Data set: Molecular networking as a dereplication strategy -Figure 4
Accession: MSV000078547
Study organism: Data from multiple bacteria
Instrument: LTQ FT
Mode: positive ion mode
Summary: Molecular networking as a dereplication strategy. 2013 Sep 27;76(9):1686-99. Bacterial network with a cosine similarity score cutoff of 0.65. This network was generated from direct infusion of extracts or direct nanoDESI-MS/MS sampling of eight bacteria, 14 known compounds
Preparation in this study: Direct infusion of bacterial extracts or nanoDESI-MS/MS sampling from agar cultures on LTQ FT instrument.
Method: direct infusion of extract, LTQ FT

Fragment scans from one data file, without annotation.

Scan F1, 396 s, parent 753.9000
m/z & интенсивность [%] \\
268.2453 & 5 \\
398.1460 & 16 \\
399.2870 & 5 \\
512.2661 & 9 \\
520.4125 & 4 \\
546.1475 & 8 \\
555.0761 & 100 \\
556.0509 & 17 \\
588.8065 & 6 \\
589.5370 & 11 \\
675.4207 & 16 \\
676.5662 & 6 \\
695.4675 & 6 \\
717.1980 & 4 \\
720.4009 & 8 \\
721.2681 & 5 \\
722.2749 & 4 \\
724.9425 & 8 \\
729.1946 & 7 \\
730.1327 & 7 \\
733.5521 & 14 \\
734.5055 & 11 \\
735.3513 & 17 \\
735.9988 & 20 \\
736.6079 & 12 \\
737.4877 & 4 \\
739.3342 & 5 \\
742.1346 & 8 \\

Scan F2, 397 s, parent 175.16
m/z & интенсивность [%] \\
58.9599 & 43 \\
60.0144 & 3 \\
87.1092 & 4 \\
98.8964 & 3 \\
100.9754 & 23 \\
102.0746 & 2 \\
111.1206 & 3 \\
114.9835 & 44 \\
117.0026 & 100 \\
118.0722 & 8 \\
128.9681 & 2 \\
130.0249 & 2 \\
131.0308 & 3 \\
145.1487 & 3 \\
146.1183 & 3 \\
147.0143 & 4 \\
155.0416 & 49 \\
156.0476 & 7 \\
157.0015 & 11 \\
158.1153 & 5 \\
159.0623 & 4 \\

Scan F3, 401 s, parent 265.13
m/z & интенсивность [%] \\
70.0615 & 7 \\
116.0984 & 2 \\
134.0872 & 9 \\
144.0998 & 2 \\
166.1572 & 3 \\
175.0076 & 4 \\
177.1785 & 5 \\
204.8867 & 100 \\
206.0251 & 6 \\
219.0874 & 7 \\
220.1931 & 3 \\
221.1223 & 9 \\
222.1217 & 3 \\
222.8147 & 14 \\
235.2228 & 5 \\
237.1304 & 2 \\
245.1709 & 6 \\
246.1242 & 14 \\
247.1045 & 9 \\
248.1454 & 5 \\
249.1472 & 4 \\
254.2083 & 2 \\
255.2951 & 2 \\

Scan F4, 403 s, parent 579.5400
m/z & интенсивность [%] \\
281.1879 & 12 \\
295.2147 & 18 \\
312.8593 & 30 \\
321.3396 & 32 \\
323.2424 & 90 \\
324.3368 & 16 \\
340.8094 & 100 \\
342.0242 & 12 \\
368.3515 & 12 \\
405.2347 & 15 \\
463.3862 & 22 \\
521.3828 & 19 \\
523.4199 & 11 \\
525.1552 & 30 \\
541.4612 & 11 \\
542.4891 & 15 \\
549.5758 & 13 \\
550.3977 & 70 \\
551.1772 & 63 \\
552.1938 & 20 \\
559.3097 & 51 \\
560.2882 & 38 \\
561.2963 & 35 \\
562.3334 & 42 \\
563.4246 & 21 \\
565.6279 & 17 \\
569.0985 & 18 \\
570.1472 & 11 \\

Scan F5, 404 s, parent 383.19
m/z & интенсивность [%] \\
202.2483 & 4 \\
203.0413 & 100 \\
204.1510 & 6 \\
295.2551 & 12 \\
312.8063 & 23 \\
323.2990 & 3 \\
341.0273 & 2 \\
360.3368 & 2 \\
363.1172 & 4 \\
364.2238 & 4 \\
365.1328 & 6 \\
366.1721 & 4 \\
367.2114 & 2 \\

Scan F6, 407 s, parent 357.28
m/z & интенсивность [%] \\
267.1053 & 12 \\
268.0711 & 2 \\
269.0396 & 8 \\
270.1282 & 2 \\
284.9886 & 100 \\
286.0269 & 25 \\
286.9910 & 17 \\
288.0661 & 3 \\
339.0078 & 7 \\
340.0911 & 3 \\

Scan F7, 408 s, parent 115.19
m/z & интенсивность [%] \\
54.9286 & 2 \\
56.9450 & 3 \\
59.0224 & 100 \\
68.9447 & 13 \\
69.9413 & 20 \\
71.0171 & 4 \\
72.0257 & 3 \\
73.0524 & 9 \\
86.0871 & 7 \\
87.0699 & 10 \\
88.0524 & 3 \\
96.1058 & 3 \\
97.0657 & 73 \\
97.9922 & 10 \\

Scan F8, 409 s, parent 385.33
m/z & интенсивность [%] \\
203.1396 & 60 \\
204.0798 & 11 \\
293.1592 & 2 \\
295.2514 & 62 \\
296.2829 & 10 \\
297.3425 & 2 \\
312.2002 & 21 \\
312.9860 & 100 \\
314.0160 & 15 \\
314.9602 & 2 \\
323.3387 & 6 \\
324.3277 & 2 \\
325.0922 & 3 \\
329.2874 & 3 \\
330.9088 & 3 \\
339.2520 & 3 \\
340.2681 & 2 \\
341.0182 & 4 \\
355.2827 & 3 \\
365.2611 & 5 \\
366.2022 & 6 \\
367.2497 & 8 \\
368.3009 & 7 \\
369.2276 & 4 \\

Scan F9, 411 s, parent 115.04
m/z & интенсивность [%] \\
56.9336 & 4 \\
58.9491 & 100 \\
68.9879 & 11 \\
69.9778 & 20 \\
71.0777 & 3 \\
71.9806 & 3 \\
73.1021 & 9 \\
86.0842 & 6 \\
86.9725 & 13 \\
96.9766 & 65 \\
97.9647 & 6 \\

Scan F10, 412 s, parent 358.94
m/z & интенсивность [%] \\
267.1386 & 4 \\
268.0660 & 3 \\
269.0255 & 13 \\
270.0316 & 3 \\
271.1274 & 8 \\
284.9432 & 26 \\
285.9595 & 18 \\
286.9458 & 100 \\
287.9526 & 19 \\
288.9250 & 6 \\
312.9366 & 4 \\
314.0538 & 3 \\
327.0859 & 2 \\
339.2555 & 4 \\
340.3509 & 5 \\
341.1072 & 31 \\
342.1263 & 5 \\
343.0739 & 3 \\
344.6641 & 3 \\

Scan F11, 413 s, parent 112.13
m/z & интенсивность [%] \\
55.0263 & 2 \\
66.9971 & 3 \\
69.0258 & 65 \\
69.9891 & 12 \\
82.9784 & 100 \\
84.1069 & 10 \\
85.0712 & 5 \\
85.9536 & 3 \\
92.9904 & 15 \\
94.0144 & 3 \\
94.9882 & 8 \\
96.0824 & 3 \\
101.9856 & 6 \\

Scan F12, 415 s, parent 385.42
m/z & интенсивность [%] \\
203.0781 & 23 \\
204.1426 & 10 \\
295.2688 & 53 \\
296.2763 & 8 \\
310.9529 & 2 \\
312.8204 & 100 \\
313.9917 & 14 \\
315.0119 & 2 \\
323.2953 & 4 \\
325.1819 & 2 \\
339.3142 & 3 \\
341.2379 & 3 \\
355.0920 & 2 \\
356.1503 & 2 \\
365.2889 & 3 \\
366.2002 & 5 \\
367.2825 & 7 \\
368.3163 & 6 \\
369.2498 & 3 \\
373.2533 & 2 \\
